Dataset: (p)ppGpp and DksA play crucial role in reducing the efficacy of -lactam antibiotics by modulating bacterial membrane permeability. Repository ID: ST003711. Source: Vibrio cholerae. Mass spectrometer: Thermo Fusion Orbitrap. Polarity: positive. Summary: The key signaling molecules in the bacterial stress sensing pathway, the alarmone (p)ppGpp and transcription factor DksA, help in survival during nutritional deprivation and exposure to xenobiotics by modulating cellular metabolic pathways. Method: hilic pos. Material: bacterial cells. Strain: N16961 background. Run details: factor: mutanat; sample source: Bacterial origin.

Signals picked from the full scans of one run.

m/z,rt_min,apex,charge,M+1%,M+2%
498.4002,19.60,9.3e3,-,-,-
502.2436,19.60,9.2e3,-,-,-
310.2013,19.60,8.8e3,-,-,-
351.3299,19.60,8.8e3,-,-,-
212.1645,19.60,7.7e3,-,-,-
314.2690,19.60,7.6e3,-,-,-
560.4159,19.60,6.8e3,-,-,-
294.2064,19.60,6.4e3,-,-,-
792.5682,19.60,5.8e3,-,-,-
452.3946,19.63,6.2e4,1,31,-
394.3529,19.63,5.5e4,1,27,-
293.1748,19.63,5.1e4,1,16,-
205.0859,19.63,4.3e4,-,-,-
432.2382,19.63,4.2e4,1,24,-
371.3267,19.63,3.3e4,-,-,-
408.3685,19.63,3.3e4,-,-,-
502.3739,19.63,3.2e4,-,-,-
163.0754,19.63,2.8e4,-,-,-
307.1904,19.63,2.2e4,-,-,-
458.3476,19.63,2.1e4,-,-,-
208.1696,19.63,2.0e4,-,-,-
360.1806,19.63,1.9e4,-,-,-
364.3422,19.63,1.7e4,-,-,-
428.3371,19.63,1.6e4,-,-,-
399.3582,19.63,1.4e4,-,-,-
316.2847,19.63,1.2e4,-,-,-
272.2584,19.63,1.2e4,-,-,-
320.3161,19.63,1.1e4,-,-,-
459.3084,19.63,1.1e4,-,-,-
414.3215,19.63,1.1e4,-,-,-
453.1675,19.63,1.0e4,-,-,-
223.0965,19.63,1.0e4,-,-,-
370.2953,19.63,9.8e3,-,-,-
561.3766,19.63,9.3e3,-,-,-
517.3503,19.63,9.2e3,-,-,-
377.3263,19.63,8.9e3,-,-,-
466.2931,19.63,8.4e3,-,-,-
301.1411,19.63,7.2e3,-,-,-
473.3242,19.63,6.1e3,-,-,-
321.2061,19.63,5.9e3,-,-,-
244.2272,19.63,5.8e3,-,-,-
353.0787,19.66,3.8e4,1,18,-
315.1228,19.66,3.7e4,-,-,-
149.0598,19.66,3.3e4,-,-,-
332.1493,19.66,3.2e4,-,-,-
343.1541,19.66,2.9e4,-,-,-
318.2064,19.66,2.1e4,-,-,-
352.3210,19.66,2.1e4,-,-,-
253.9795,19.66,1.7e4,-,-,-
381.1100,19.66,1.7e4,-,-,-
306.3004,19.66,1.6e4,-,-,-
507.2281,19.66,1.5e4,-,-,-
699.0063,19.66,1.5e4,-,-,-
701.0050,19.66,1.4e4,-,-,-
402.9557,19.66,1.3e4,-,-,-
237.1962,19.66,1.2e4,-,-,-
300.2898,19.66,1.1e4,-,-,-
404.9556,19.66,1.1e4,-,-,-
335.0142,19.66,1.1e4,-,-,-
356.3160,19.66,1.0e4,-,-,-
303.2895,19.66,1.0e4,-,-,-
313.1435,19.66,9.5e3,-,-,-
403.1388,19.66,9.5e3,-,-,-
336.3261,19.66,9.0e3,-,-,-
381.2174,19.66,6.5e3,-,-,-
530.3690,19.66,5.8e3,-,-,-
198.1853,19.66,5.8e3,-,-,-
390.2769,19.66,5.5e3,-,-,-
356.3524,19.69,6.8e4,1,23,-
338.3418,19.69,6.2e4,1,23,-
367.2381,19.69,5.6e4,1,27,-
384.3473,19.69,5.4e4,1,24,-
251.9811,19.69,4.0e4,-,-,-
394.3083,19.69,4.0e4,1,27,-
429.2403,19.69,3.8e4,-,-,-
414.4055,19.69,3.4e4,1,27,-
388.3422,19.69,3.2e4,1,28,-
125.1074,19.69,2.9e4,-,-,-
422.3032,19.69,2.6e4,1,32,-
425.3051,19.69,1.1e4,-,-,-
88.0217,19.69,1.1e4,-,-,-
310.3105,19.69,8.9e3,-,-,-
311.1642,19.69,7.1e3,-,-,-
98.0714,19.69,6.9e3,-,-,-
541.3923,19.69,5.4e3,-,-,-
409.2716,19.72,3.5e4,1,30,-
442.4005,19.72,2.2e4,-,-,-
449.3375,19.72,7.9e3,-,-,-
416.3736,19.72,7.5e3,-,-,-
531.4079,19.75,3.4e4,1,33,-
150.1125,19.75,1.7e4,-,-,-
170.1540,19.75,8.8e3,-,-,-
123.0917,19.75,7.1e3,-,-,-
388.7202,19.75,5.2e3,-,-,-
328.7356,19.75,4.3e3,-,-,-
427.3784,19.78,1.6e4,1,30,-
457.2716,19.78,1.2e4,-,-,-
684.5648,19.78,5.4e3,-,-,-
122.0965,19.78,5.2e3,-,-,-
353.2224,19.80,4.5e4,1,25,-
